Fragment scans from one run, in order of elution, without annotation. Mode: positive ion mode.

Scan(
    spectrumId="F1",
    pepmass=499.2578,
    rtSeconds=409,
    data=[(105.034,17),(106.036,2),(123.044,4),(177.091,100),(178.094,12),(377.196,13),(378.197,3)]
)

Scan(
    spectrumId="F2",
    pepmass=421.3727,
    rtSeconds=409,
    data=[(111.006,29),(129.018,75),(130.020,12),(133.085,33),(135.090,15),(139.002,34),(157.012,67),(158.014,13),(185.078,57),(186.085,14),(187.082,15),(213.075,39),(214.076,10),(217.034,82),(218.037,13),(239.150,70),(259.153,100),(260.160,20),(269.140,11),(273.096,75),(287.152,11),(288.156,10),(299.252,10),(329.159,29),(361.219,69),(365.187,16),(403.236,17),(403.319,11)]
)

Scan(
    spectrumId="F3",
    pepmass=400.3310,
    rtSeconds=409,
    data=[(111.007,17),(111.117,4),(129.019,28),(136.118,4),(139.001,14),(143.116,4),(148.054,4),(157.013,66),(175.020,6),(185.080,100),(186.084,8),(189.041,4),(201.148,3),(213.075,15),(217.033,35),(231.092,3),(231.173,4),(235.202,4),(244.143,4),(259.154,66),(260.159,5),(269.139,9),(273.097,20),(274.095,4),(287.152,8),(303.289,4),(361.224,13),(369.303,4)]
)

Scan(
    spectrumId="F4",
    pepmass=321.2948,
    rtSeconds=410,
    data=[(93.070,41),(95.085,69),(105.073,60),(107.087,37),(109.101,41),(113.059,46),(121.100,75),(123.119,36),(124.121,60),(132.090,30),(133.102,64),(135.119,41),(137.134,57),(145.090,90),(147.117,42),(149.130,42),(151.147,31),(170.997,34),(175.148,82),(177.163,51),(201.148,58),(203.183,48),(205.193,45),(245.224,42),(247.236,39),(303.272,63),(305.249,100),(319.223,41)]
)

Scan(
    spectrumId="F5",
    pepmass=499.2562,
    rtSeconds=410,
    data=[(102.067,5),(105.033,45),(107.046,4),(121.060,4),(123.045,7),(131.046,5),(133.087,3),(177.091,100),(178.094,15),(187.101,4),(190.110,3),(191.175,3),(214.191,3),(239.153,3),(259.737,4),(265.164,4),(274.174,4),(279.208,4),(377.198,26),(378.200,5),(383.240,3),(398.174,4),(417.355,4),(465.352,4),(479.384,4),(494.384,8),(497.284,4),(497.318,5)]
)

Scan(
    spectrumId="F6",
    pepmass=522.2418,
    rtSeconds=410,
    data=[(98.977,26),(105.034,50),(106.037,29),(123.041,30),(133.087,46),(141.116,32),(169.107,29),(177.088,33),(178.083,27),(193.123,31),(205.141,30),(209.118,29),(209.156,30),(227.209,35),(245.154,26),(251.198,27),(293.056,26),(299.046,27),(315.293,42),(327.202,76),(403.143,30),(425.227,27),(481.282,26),(490.476,30),(509.408,100),(515.890,75),(519.328,48),(519.838,41)]
)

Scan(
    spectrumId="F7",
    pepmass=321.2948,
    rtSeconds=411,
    data=[(91.055,21),(95.085,25),(97.097,18),(105.032,18),(113.059,54),(121.100,30),(127.072,21),(131.081,27),(133.101,32),(135.117,36),(137.094,28),(137.131,21),(138.137,23),(145.086,52),(147.120,31),(149.029,24),(149.134,28),(163.148,35),(175.143,21),(177.089,23),(189.163,18),(193.126,19),(201.147,19),(245.228,32),(285.262,20),(303.267,42),(305.249,100),(318.701,22)]
)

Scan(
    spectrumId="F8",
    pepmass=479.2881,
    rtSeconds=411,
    data=[(117.090,7),(127.148,7),(133.085,20),(141.111,11),(149.027,7),(177.110,22),(178.115,6),(183.214,7),(184.143,7),(210.114,7),(216.180,7),(235.208,7),(239.145,7),(243.237,9),(250.736,7),(253.080,7),(277.155,9),(283.176,83),(284.176,11),(294.218,8),(335.208,7),(377.326,7),(399.307,100),(400.315,29),(443.368,8),(444.281,7),(461.240,9),(465.377,67)]
)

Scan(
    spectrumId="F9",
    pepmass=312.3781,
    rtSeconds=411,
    data=[(121.025,62),(125.092,68),(136.046,65),(149.028,62),(149.058,100),(150.026,56),(188.081,56),(267.087,56),(310.350,44)]
)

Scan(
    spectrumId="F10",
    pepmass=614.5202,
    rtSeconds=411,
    data=[(127.148,7),(133.085,48),(141.111,11),(155.099,8),(161.116,16),(175.091,7),(177.089,13),(177.110,31),(202.083,7),(221.140,17),(226.111,7),(265.164,10),(271.264,11),(283.265,10),(309.188,9),(309.276,15),(315.288,10),(327.209,7),(371.213,10),(407.996,8),(415.253,75),(416.254,10),(435.362,7),(597.455,100),(597.553,7),(598.459,62),(599.458,10),(612.461,13)]
)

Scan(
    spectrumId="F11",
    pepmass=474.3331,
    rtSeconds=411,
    data=[(127.148,5),(128.065,5),(133.087,19),(134.094,6),(156.924,6),(161.147,6),(166.094,7),(177.112,10),(187.147,6),(195.054,6),(195.123,22),(210.117,7),(222.016,10),(263.138,6),(289.158,5),(302.214,5),(311.199,6),(373.714,7),(377.326,100),(378.328,32),(394.353,6),(395.355,8),(413.377,9),(437.333,8),(455.330,7),(464.826,6),(472.828,7),(474.333,12)]
)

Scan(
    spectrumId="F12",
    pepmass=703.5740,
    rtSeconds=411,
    data=[(117.051,34),(134.089,34),(137.097,34),(206.116,32),(225.212,35),(227.129,55),(281.244,39),(283.262,76),(309.286,49),(315.292,49),(327.269,34),(344.237,35),(361.201,48),(365.185,34),(372.393,32),(414.309,38),(485.413,38),(503.297,100),(505.316,46),(529.211,34),(631.468,35),(685.512,37),(686.447,34),(686.506,35),(688.444,35),(694.956,56),(697.433,35),(701.455,41)]
)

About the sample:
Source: Homo sapiens
Mass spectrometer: maXis
Material: skin swab
Project: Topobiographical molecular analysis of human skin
